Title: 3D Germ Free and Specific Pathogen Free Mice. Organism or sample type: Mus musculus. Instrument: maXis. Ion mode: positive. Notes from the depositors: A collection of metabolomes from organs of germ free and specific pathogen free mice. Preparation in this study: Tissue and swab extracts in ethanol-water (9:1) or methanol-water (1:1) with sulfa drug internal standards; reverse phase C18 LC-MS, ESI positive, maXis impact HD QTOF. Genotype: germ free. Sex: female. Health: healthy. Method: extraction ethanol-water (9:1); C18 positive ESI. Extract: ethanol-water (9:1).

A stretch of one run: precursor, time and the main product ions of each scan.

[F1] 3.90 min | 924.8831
193.085  8
266.164  12
600.751  8
624.783  10
670.219  9
686.148  8
690.544  9
696.659  9
703.955  10
713.003  9
760.714  10
762.096  8
807.850  10
813.254  7
820.031  8
824.837  8
824.917  8
918.139  8
922.005  100
922.143  12
922.396  8
923.009  31

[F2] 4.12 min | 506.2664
104.064  10
126.031  26
127.037  17
152.013  8
159.013  9
163.992  10
170.079  9
184.083  9
185.100  100
186.107  27
187.101  15
195.129  9
204.087  9
229.090  77
230.092  26
230.867  10
231.086  15
261.868  9
285.934  9
302.845  10
360.923  9
377.086  8

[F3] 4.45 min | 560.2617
84.089  14
86.106  13
110.081  15
129.108  12
150.003  11
159.123  10
183.151  10
194.120  14
202.122  11
289.096  10
325.035  14
361.142  11
385.669  11
400.686  10
413.124  13
474.656  10
481.288  10
497.319  10
506.225  10
522.786  10
558.237  13
560.262  100

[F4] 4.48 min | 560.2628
115.079  8
126.025  19
132.019  8
134.039  7
153.118  10
166.088  8
168.033  8
181.097  8
204.110  11
210.103  7
232.180  8
258.144  7
271.159  7
356.259  8
396.230  8
431.245  10
480.279  9
499.267  7
504.183  7
557.232  7
558.241  10
560.261  100

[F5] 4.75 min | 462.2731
84.970  19
117.075  9
121.927  11
125.030  12
126.031  22
127.035  14
152.007  12
161.133  12
170.078  18
171.015  9
172.015  10
182.112  12
185.101  100
186.106  20
192.153  11
197.162  9
208.065  9
229.090  32
230.093  17
231.088  10
280.988  9
285.219  10

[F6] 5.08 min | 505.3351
102.990  10
176.916  13
188.097  11
201.131  9
203.024  8
215.021  8
228.127  9
231.037  9
241.192  8
268.023  8
274.897  10
284.729  9
326.668  8
332.971  8
359.196  8
365.375  8
365.652  8
389.273  9
397.164  11
422.772  9
477.133  9
505.334  100

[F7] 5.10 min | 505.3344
105.080  16
106.071  15
129.108  12
133.092  12
161.105  13
199.903  20
203.021  15
225.971  18
231.061  13
236.874  18
254.018  15
260.122  13
284.162  13
291.053  16
313.200  14
349.854  13
396.935  14
409.218  12
420.042  15
431.250  12
485.357  13
505.334  100

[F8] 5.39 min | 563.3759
107.095  9
127.041  10
128.961  9
139.054  9
142.943  9
148.009  11
219.095  8
240.135  8
281.949  8
294.983  8
313.285  8
353.952  8
380.970  8
386.025  9
395.882  10
400.006  8
410.216  10
435.056  8
465.237  8
481.899  9
561.360  8
563.373  100

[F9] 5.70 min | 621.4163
80.067  8
84.093  9
117.082  10
119.097  7
143.088  9
161.103  10
203.144  8
226.961  7
230.252  7
243.209  7
261.072  9
267.209  8
270.986  7
308.235  7
330.925  8
387.076  7
407.198  8
424.880  9
463.245  8
500.183  12
548.316  7
621.417  100

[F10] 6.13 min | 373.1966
85.108  9
95.095  9
99.116  10
103.062  9
114.003  11
128.066  8
131.089  27
144.069  9
154.091  8
171.087  8
171.119  9
179.141  9
201.131  9
219.136  10
225.087  9
240.091  8
249.085  11
262.152  8
268.264  100
269.269  29
278.043  10
315.159  8

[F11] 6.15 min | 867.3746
118.006  10
180.018  9
180.146  12
184.078  10
265.144  10
372.031  9
393.304  9
427.230  11
437.189  9
438.198  18
453.167  100
455.168  17
460.161  12
486.040  8
509.356  10
607.069  9
621.093  9
650.016  13
655.583  8
721.117  11
763.031  9
792.064  10

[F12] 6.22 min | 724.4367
157.134  12
167.030  13
179.104  11
181.070  12
189.126  11
311.159  13
357.202  11
360.134  11
386.048  17
397.239  12
399.779  12
411.348  11
415.215  11
435.931  14
437.193  100
438.197  55
439.195  21
453.165  14
567.201  14
568.125  13
619.241  11
699.007  14

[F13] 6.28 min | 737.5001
113.966  7
117.092  9
122.032  8
130.959  8
175.138  8
184.073  8
337.228  7
347.015  8
355.000  8
363.200  9
406.219  8
414.272  9
437.188  14
438.200  8
480.122  7
488.984  8
519.051  8
570.192  8
597.496  8
609.234  8
665.985  8
737.502  100

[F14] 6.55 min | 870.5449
106.015  11
158.027  15
184.080  14
307.175  13
351.220  13
377.175  12
393.263  15
441.231  12
442.242  13
461.706  13
483.250  43
484.246  13
538.368  12
540.681  11
542.319  100
543.321  74
544.330  15
545.318  16
546.275  15
557.716  11
587.303  12
786.189  12

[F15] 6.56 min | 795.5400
157.131  12
184.076  26
211.145  11
233.173  11
247.966  14
247.991  11
281.015  11
308.200  12
373.152  12
383.226  13
385.270  13
393.217  13
401.208  12
437.188  14
455.181  13
463.181  11
483.944  13
507.250  13
531.256  12
542.320  16
718.349  12
795.546  100

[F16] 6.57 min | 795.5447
82.065  19
175.131  19
184.076  41
269.228  17
366.269  19
408.237  23
437.198  18
438.513  17
473.190  26
483.293  18
514.128  18
517.731  17
566.321  19
570.697  20
573.297  18
574.321  17
586.206  17
609.202  25
631.376  18
640.977  18
670.036  18
795.547  100

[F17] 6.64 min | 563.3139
86.106  10
104.113  71
118.094  14
121.107  12
146.988  18
180.963  10
184.077  24
212.055  10
214.139  10
280.149  11
283.123  10
297.073  11
324.168  12
410.788  10
505.242  15
507.247  100
507.320  11
508.257  22
550.335  11
556.309  11
561.330  16
563.310  18

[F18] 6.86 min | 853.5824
104.115  14
115.085  14
117.098  13
184.076  15
301.205  12
320.040  13
419.316  11
459.246  18
460.246  10
469.783  12
493.240  11
518.322  62
519.316  32
519.324  15
519.342  45
537.382  12
544.335  20
577.506  10
646.250  11
683.708  13
702.985  13
853.585  100

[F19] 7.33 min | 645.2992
146.980  15
184.097  16
248.971  13
265.231  13
282.212  12
286.990  32
334.150  16
334.205  16
344.730  13
346.253  12
349.235  16
365.209  12
371.152  13
375.247  14
434.807  12
436.329  15
465.233  100
466.231  14
477.128  12
491.291  13
555.132  13
645.290  32

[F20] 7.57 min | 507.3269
93.079  11
107.070  9
120.114  9
129.074  12
159.089  11
171.067  10
192.959  9
230.129  11
242.290  11
292.082  11
304.929  10
339.283  12
341.241  9
367.311  17
387.245  11
444.381  10
449.179  10
461.224  14
478.319  9
487.379  12
505.694  10
507.326  100

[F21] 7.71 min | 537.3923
94.080  11
147.050  16
184.076  24
194.161  12
196.966  15
205.122  16
227.033  12
235.194  12
278.149  13
281.141  11
283.302  16
293.192  14
293.285  10
295.160  11
309.118  11
313.270  12
357.239  11
482.296  15
497.329  12
517.350  12
533.099  18
537.394  100

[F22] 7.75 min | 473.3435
95.093  5
105.078  8
115.085  9
128.048  5
130.925  5
135.123  6
151.950  6
152.067  5
160.115  5
184.210  5
213.075  5
213.970  7
216.934  6
296.213  5
319.266  5
327.196  6
331.105  5
347.138  5
360.127  7
413.265  5
437.264  5
473.344  100

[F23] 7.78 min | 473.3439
136.936  13
151.086  12
166.068  12
167.074  14
176.116  11
179.109  13
195.065  12
197.139  16
211.052  13
211.113  11
229.122  14
288.208  11
294.839  13
307.070  12
315.233  14
366.329  12
368.188  12
395.123  13
414.143  10
427.251  10
452.538  15
473.342  100

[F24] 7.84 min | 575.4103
112.906  13
113.071  13
127.043  10
203.143  10
215.111  10
222.998  10
239.235  11
255.065  13
284.293  10
292.842  11
301.146  11
301.177  12
315.194  9
320.136  9
320.218  10
321.245  14
344.254  11
377.259  12
386.258  11
445.222  12
480.272  9
575.410  100

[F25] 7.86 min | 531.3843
105.074  9
112.999  11
135.007  8
143.026  10
164.939  7
172.965  10
184.073  9
185.137  13
209.119  8
246.178  7
275.863  9
311.247  10
321.258  7
333.969  8
373.155  9
423.160  7
429.283  8
480.355  8
499.187  9
503.915  9
529.264  7
531.380  100

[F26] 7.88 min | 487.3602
83.020  15
105.078  11
112.063  12
149.101  11
161.098  11
164.935  11
165.075  11
182.866  13
184.072  11
241.217  13
323.052  12
331.232  11
333.275  10
346.419  10
353.088  11
362.076  11
398.198  11
414.972  12
419.174  12
453.266  10
485.317  12
487.355  100

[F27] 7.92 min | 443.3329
111.084  9
114.100  7
151.076  6
151.133  7
163.135  8
164.958  7
181.126  14
197.061  6
216.104  6
241.078  7
243.181  6
247.068  5
279.168  7
315.216  5
329.203  7
341.234  7
377.453  5
383.288  5
399.239  8
415.317  6
429.254  6
443.332  100

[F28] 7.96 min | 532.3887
108.090  45
117.093  57
143.021  78
145.016  36
166.137  35
237.171  36
247.240  36
263.160  37
267.197  34
290.208  80
291.236  41
313.098  37
317.195  37
321.201  40
329.211  86
330.215  36
335.218  37
365.188  34
381.348  37
462.368  37
515.413  35
532.382  100

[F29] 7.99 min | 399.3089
119.095  8
121.072  9
121.103  7
142.001  8
151.040  7
199.075  8
201.049  8
225.042  9
225.135  8
252.131  9
288.093  9
293.224  9
293.947  7
296.295  21
297.302  7
307.984  11
311.125  8
318.279  7
333.239  9
343.227  9
346.231  8
399.308  100

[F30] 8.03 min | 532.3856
89.014  72
108.092  41
115.082  43
117.094  64
120.887  41
143.022  100
151.103  36
157.122  39
175.133  81
264.119  37
299.177  39
309.227  36
329.210  69
330.202  40
333.238  37
335.237  51
360.222  37
362.243  42
377.251  37
411.203  44
507.223  37
532.393  70

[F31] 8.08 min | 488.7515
120.055  71
142.947  87
149.007  87
167.048  97
188.970  77
193.058  83
219.056  81
263.005  72
291.056  71
305.231  100
307.022  90
312.219  78
313.063  94
321.141  91
337.703  86
348.157  78
359.128  80
372.215  71
390.290  74
403.077  75
436.043  90
487.141  72

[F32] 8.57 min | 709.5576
98.074  11
124.083  11
184.074  12
259.100  12
287.089  13
299.091  11
320.834  13
334.129  11
350.279  12
351.249  30
353.220  12
353.265  95
353.319  15
354.124  11
354.268  38
369.234  11
376.377  14
379.280  100
380.287  25
421.236  11
433.300  12
707.368  11

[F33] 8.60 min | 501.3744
119.003  6
131.005  6
151.084  7
157.111  6
159.068  7
177.109  8
219.212  5
223.067  7
231.127  5
249.113  7
254.079  6
255.240  6
271.130  6
275.128  6
283.268  5
303.926  6
348.810  6
349.202  6
357.161  7
441.105  7
499.361  7
501.377  100

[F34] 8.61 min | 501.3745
82.080  5
96.098  6
104.076  6
124.087  6
151.081  5
152.087  6
195.068  11
195.101  6
223.066  6
225.150  6
257.082  6
258.170  6
283.265  5
285.224  5
339.122  6
351.201  5
353.119  5
362.212  5
403.828  5
446.209  5
458.271  5
501.374  100

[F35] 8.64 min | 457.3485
95.092  5
162.053  4
163.120  3
165.094  3
166.994  4
177.104  4
177.165  3
180.164  4
246.151  3
255.891  4
273.117  4
281.138  4
283.262  3
299.108  3
303.251  4
311.153  3
337.202  4
341.245  3
370.186  4
437.331  3
455.351  3
457.351  100

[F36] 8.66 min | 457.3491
102.078  4
109.106  6
131.096  6
147.087  5
153.136  4
155.135  4
165.090  5
177.093  3
185.080  4
200.981  4
205.946  3
215.115  4
220.173  4
233.160  4
281.085  5
305.081  3
341.307  3
355.210  4
391.862  4
413.351  4
417.211  5
457.348  100

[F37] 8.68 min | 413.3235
79.065  3
82.952  4
102.060  11
103.066  3
125.077  3
125.106  3
140.992  3
149.133  3
153.062  9
155.041  4
158.998  3
165.170  3
175.152  3
181.083  3
189.018  4
226.135  3
239.236  3
241.121  3
358.070  3
407.688  3
411.256  4
413.324  100

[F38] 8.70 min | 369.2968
85.111  8
86.104  8
94.078  7
95.090  8
116.931  7
135.098  7
154.168  9
157.024  8
163.153  7
195.099  7
215.170  8
216.140  7
219.227  9
260.132  6
294.816  7
310.165  7
324.327  69
325.336  12
327.232  7
336.298  7
367.132  7
369.299  100

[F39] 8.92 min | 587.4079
165.183  14
170.075  16
173.109  18
181.086  15
185.086  16
234.150  22
249.160  16
262.147  23
280.150  33
305.243  17
386.763  15
388.094  16
418.233  16
418.292  16
421.252  47
422.256  22
468.174  16
524.360  17
529.333  20
530.346  39
539.350  15
587.412  100

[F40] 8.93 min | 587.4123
87.971  10
190.163  10
204.034  11
232.144  9
234.199  10
238.127  9
260.125  10
280.157  18
301.091  11
322.164  11
332.308  12
333.138  9
344.152  11
361.213  14
421.256  43
422.265  21
436.671  11
441.315  11
491.005  10
530.341  28
585.388  15
587.410  100

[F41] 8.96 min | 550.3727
145.090  32
203.127  38
243.205  24
258.146  20
258.850  20
276.161  51
301.177  20
322.163  31
329.854  20
331.228  27
336.186  20
337.198  21
355.071  52
364.975  25
373.270  20
378.228  39
379.229  29
380.228  22
393.232  20
435.286  28
548.386  22
550.367  100

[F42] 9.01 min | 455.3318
129.056  10
133.086  18
135.120  9
163.044  9
175.009  9
189.009  12
201.159  11
205.116  12
210.005  13
250.146  11
251.077  12
301.142  12
303.282  11
313.671  10
329.270  11
349.181  9
355.828  14
358.138  9
402.350  11
417.405  10
453.183  11
455.333  100

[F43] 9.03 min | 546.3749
105.078  9
124.103  8
177.096  9
183.101  8
189.126  8
197.092  9
198.085  7
225.079  8
230.156  13
257.178  7
276.158  10
322.135  10
377.191  8
378.230  11
434.250  32
435.257  13
436.259  8
489.314  13
543.399  10
544.300  10
544.366  8
546.375  100

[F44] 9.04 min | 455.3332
86.106  15
109.074  14
113.067  11
116.073  12
147.009  14
151.040  11
152.117  14
163.156  13
164.150  11
191.187  15
193.061  13
198.865  11
230.153  12
245.179  15
249.185  12
265.108  11
313.158  11
353.242  11
369.223  14
413.274  13
453.262  11
455.335  100

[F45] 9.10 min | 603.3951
90.062  16
158.973  16
166.188  16
197.119  17
223.148  19
247.165  16
250.139  24
268.182  17
274.139  17
301.218  17
307.194  18
325.211  45
361.212  20
362.186  24
387.263  23
409.267  17
486.285  22
491.264  24
542.346  20
543.375  40
600.402  18
603.397  100

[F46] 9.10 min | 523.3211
85.006  12
163.110  11
173.098  14
184.079  16
184.890  19
192.139  12
193.091  12
194.139  11
218.118  14
220.102  12
221.079  11
229.062  11
233.187  12
262.114  12
264.117  13
287.125  11
289.150  13
307.283  11
351.242  13
381.122  16
437.376  11
523.321  100

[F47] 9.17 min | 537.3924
108.059  9
109.105  11
116.083  10
126.054  11
135.116  9
214.112  10
239.242  10
240.248  10
255.062  9
256.259  9
265.305  13
281.294  9
302.299  11
311.099  10
335.190  10
369.200  20
395.174  10
423.211  11
477.288  10
496.300  9
535.403  9
537.391  100

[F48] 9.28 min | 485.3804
81.076  10
97.108  12
132.109  15
135.010  7
148.983  12
149.087  9
149.140  11
149.157  10
155.070  11
155.110  10
165.094  8
176.924  10
193.058  8
215.109  12
246.151  13
323.221  7
429.151  8
458.351  10
461.083  8
483.266  8
483.381  10
485.376  100

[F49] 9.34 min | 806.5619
86.102  8
146.990  9
184.076  100
184.167  8
185.082  14
231.097  9
247.115  8
258.003  8
324.807  10
371.157  8
402.729  8
407.321  8
494.826  9
620.541  8
626.517  8
637.833  10
683.459  8
746.481  8
747.427  9
751.513  9
765.644  8
804.562  10

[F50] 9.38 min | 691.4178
80.960  9
87.054  11
113.062  11
175.137  9
178.132  8
184.076  12
188.116  10
233.173  13
273.110  8
293.946  8
331.216  8
347.145  9
365.133  8
386.181  9
427.197  9
429.283  14
446.176  9
448.291  9
547.422  9
633.454  10
689.449  10
691.419  100

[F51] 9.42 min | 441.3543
95.054  14
105.023  11
123.113  13
125.033  21
134.961  10
149.140  12
184.073  16
184.885  14
204.022  11
213.096  16
236.896  10
250.093  10
252.810  13
323.128  15
328.193  9
334.322  11
387.663  11
394.215  10
399.219  10
400.272  14
439.345  18
441.354  100

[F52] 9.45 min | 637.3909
159.118  13
211.099  100
212.103  23
215.105  32
250.187  17
251.091  14
259.164  13
261.149  15
271.117  27
306.931  13
310.332  13
337.104  14
353.204  13
423.231  13
525.267  25
538.373  15
539.354  13
575.355  17
583.344  15
634.425  25
635.381  31
637.389  94

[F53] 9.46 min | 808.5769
141.133  7
146.988  14
184.077  100
185.077  18
215.108  9
219.177  8
272.099  7
352.144  7
358.258  7
388.175  7
481.218  7
621.469  10
744.459  7
746.488  8
749.507  9
750.513  10
804.488  7
805.485  13
805.557  10
806.506  10
806.558  16
808.584  17

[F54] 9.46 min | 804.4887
77.936  12
115.120  11
134.149  11
169.130  12
184.076  100
185.076  22
186.076  12
195.137  11
199.109  10
259.177  12
272.181  11
289.217  11
359.260  12
367.212  12
402.151  11
551.139  11
623.504  11
681.594  12
745.460  25
746.495  12
801.506  12
804.490  23

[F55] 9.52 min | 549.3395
137.063  22
167.073  98
183.067  65
184.067  25
185.084  74
203.095  30
245.138  22
265.069  43
280.148  21
326.086  21
376.187  48
377.190  50
379.216  36
434.267  22
437.210  63
438.211  54
439.227  42
489.311  63
491.331  100
546.371  27
547.368  27
549.339  98

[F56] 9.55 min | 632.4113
87.053  13
188.127  8
209.081  8
233.076  10
234.199  8
266.140  10
267.150  10
286.846  8
293.168  16
294.176  9
305.179  9
308.153  15
327.153  9
335.133  9
351.284  8
504.367  8
517.343  8
520.291  12
572.388  40
573.401  13
630.394  31
632.411  100

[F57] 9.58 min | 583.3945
115.075  8
145.088  8
172.897  10
215.106  100
216.107  25
227.135  10
237.119  8
242.847  9
243.137  13
244.146  13
245.160  9
261.104  8
263.126  24
264.135  8
302.749  10
303.159  8
315.159  8
329.170  12
351.216  10
358.204  15
567.306  10
581.403  14

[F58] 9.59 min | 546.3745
112.082  8
121.068  11
147.048  8
165.056  16
183.067  26
184.072  9
201.076  12
205.091  9
225.081  10
227.091  9
243.086  13
253.075  7
265.068  9
316.229  8
333.212  9
377.190  12
432.229  15
434.251  26
490.309  14
543.421  10
544.359  16
546.376  100

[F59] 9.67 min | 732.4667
110.038  7
184.077  100
260.167  16
261.162  11
288.163  14
288.738  8
301.226  7
306.166  29
339.258  7
341.307  8
366.181  7
385.256  8
496.341  10
535.374  7
589.348  7
620.063  8
671.464  11
672.450  7
673.441  7
729.459  7
730.448  9
732.469  69

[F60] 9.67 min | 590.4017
140.075  11
177.099  12
190.122  13
190.967  9
193.122  10
217.087  12
231.215  11
278.178  18
284.813  9
302.179  10
310.314  10
335.249  11
341.227  9
366.152  9
368.148  12
395.191  10
426.040  10
472.343  9
478.277  18
587.034  10
588.381  11
590.401  100

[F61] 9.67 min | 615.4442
133.094  10
145.090  9
176.000  11
180.159  8
185.083  10
215.106  27
252.854  9
266.178  9
267.152  9
311.301  9
322.207  12
349.238  8
378.219  10
391.917  9
425.253  11
438.284  11
558.402  10
573.292  11
612.389  9
613.348  15
613.469  10
615.443  100

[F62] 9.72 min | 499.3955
113.098  7
119.101  9
122.026  7
125.103  7
137.013  7
145.138  10
163.110  7
164.040  8
171.069  9
207.140  7
257.146  8
264.122  7
274.927  6
287.200  6
289.137  8
301.140  6
303.109  6
361.301  8
385.283  7
457.284  10
497.385  7
499.395  100

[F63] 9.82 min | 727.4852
107.090  7
184.079  12
264.128  9
271.152  10
275.121  7
305.175  7
306.174  7
315.207  9
325.203  7
361.204  8
379.229  7
388.246  14
389.245  8
560.394  15
561.393  9
668.462  8
685.200  7
685.434  100
686.437  70
687.440  22
725.466  7
727.480  29
